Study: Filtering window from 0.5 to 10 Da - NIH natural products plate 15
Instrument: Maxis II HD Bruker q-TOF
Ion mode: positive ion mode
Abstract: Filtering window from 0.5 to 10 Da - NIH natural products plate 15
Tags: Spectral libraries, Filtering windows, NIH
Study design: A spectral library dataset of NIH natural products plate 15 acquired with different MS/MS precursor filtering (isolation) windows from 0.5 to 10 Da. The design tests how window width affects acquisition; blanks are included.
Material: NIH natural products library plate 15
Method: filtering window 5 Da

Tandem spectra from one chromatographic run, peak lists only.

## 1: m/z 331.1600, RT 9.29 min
Tall: 255.1016, 299.1285, 244.1100
Medium: 256.1053, 199.0395, 297.1481, 213.0541, 245.1131, 300.1309, 188.0449, 276.1012, 241.0849, 202.0607, 298.1534
Short: 257.1126

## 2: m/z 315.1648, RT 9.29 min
Tall: 259.0975, 273.1120, 241.0867
Medium: 255.1021, 260.1013, 274.1161, 297.1489, 242.0893, 223.0756, 256.1007

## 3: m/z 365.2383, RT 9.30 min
Tall: 231.1387, 161.0585, 187.1118
Medium: 232.1427, 189.1279, 213.1275, 133.0662, 203.1434, 185.1311, 188.1143, 201.1301, 175.0784, 162.0621
Short: 363.2126

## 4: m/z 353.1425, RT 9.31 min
Tall: 319.0989, 291.1036
Medium: 292.1021, 320.1072, 247.0184, 321.0089, 275.1151, 353.1421, 266.0961, 234.0762, 323.0182, 243.1023, 351.1728, 351.2348, 293.0230, 351.1820, 147.0812, 337.2451, 199.0377, 297.1560, 165.0920, 204.0638, 227.1840, 215.1000, 332.3017, 298.0788, 331.3192, 351.1608, 213.0923, 313.0802, 240.9584, 319.2428, 239.0181, 323.0884, 102.1149, 154.9850

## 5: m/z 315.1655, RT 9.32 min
Tall: 241.0866, 255.1022, 297.1490
Medium: 259.0966, 273.1115, 242.0897, 298.1517, 223.0767, 256.1051
Short: 243.0984, 260.1014, 226.0629

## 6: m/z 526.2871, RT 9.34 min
Tall: 276.1206
Medium: 524.1777, 277.1208, 315.1572, 337.1382, 447.1893, 278.1325
Short: 524.2587

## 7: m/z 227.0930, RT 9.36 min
Tall: 206.0561, 225.1126, 195.0712, 216.0798, 111.9834, 204.0710, 163.0548, 215.0589, 186.9545, 151.1542, 207.0722
Medium: 178.0259, 177.0615, 129.9940, 186.0633, 179.0731, 179.1010, 139.9848, 135.1195, 135.0824, 163.1497, 154.1294, 134.9808, 79.0240, 204.9648, 191.1853, 143.9593, 151.0840, 211.0948, 178.9928, 225.1589, 163.9891, 156.0460, 205.0732, 204.1235, 114.0325

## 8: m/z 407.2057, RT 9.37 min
Tall: 199.0157
Medium: 201.0134, 389.1831, 135.1166, 200.0233, 227.0501, 407.2016, 191.1763, 213.0301
Short: 405.2485, 391.1825, 405.2593

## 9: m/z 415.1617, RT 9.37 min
Tall: 119.0858, 337.1407
Medium: 135.0813, 120.0885, 107.0843

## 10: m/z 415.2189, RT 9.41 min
Tall: 119.0856, 337.1421, 193.0508, 413.1649, 179.0723, 205.1232
Medium: 85.0539, 345.0979, 341.1545, 357.0958, 120.0895, 413.2460, 135.0799, 358.1037, 221.0451, 391.1690, 161.0594, 135.1164, 367.1480, 137.0552, 147.0471, 339.0842, 181.0499, 121.1005, 206.1207, 305.1476, 182.0554, 403.1610, 413.2819, 346.0997, 338.1533, 355.1565, 177.0542, 136.0801, 86.0596, 323.1519

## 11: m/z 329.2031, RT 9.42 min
Tall: 255.1965, 209.1912, 237.1859
Medium: 265.1806, 256.1996, 247.1700, 283.1909, 210.1940, 293.1760, 191.1794, 238.1884, 219.1752, 201.1645, 97.1014
Short: 121.1016, 135.1179, 111.1170, 275.1646, 109.1013, 229.1584

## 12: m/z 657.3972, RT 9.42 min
Tall: 255.1969, 283.1916, 237.1858, 311.1862, 209.1910, 265.1805
Medium: 293.1753, 247.1700, 256.1999, 284.1942, 329.1960, 275.1644, 238.1890, 312.1888, 219.1744, 210.1938, 266.1838, 201.1648
Short: 191.1794, 251.1639, 294.1775, 229.1595
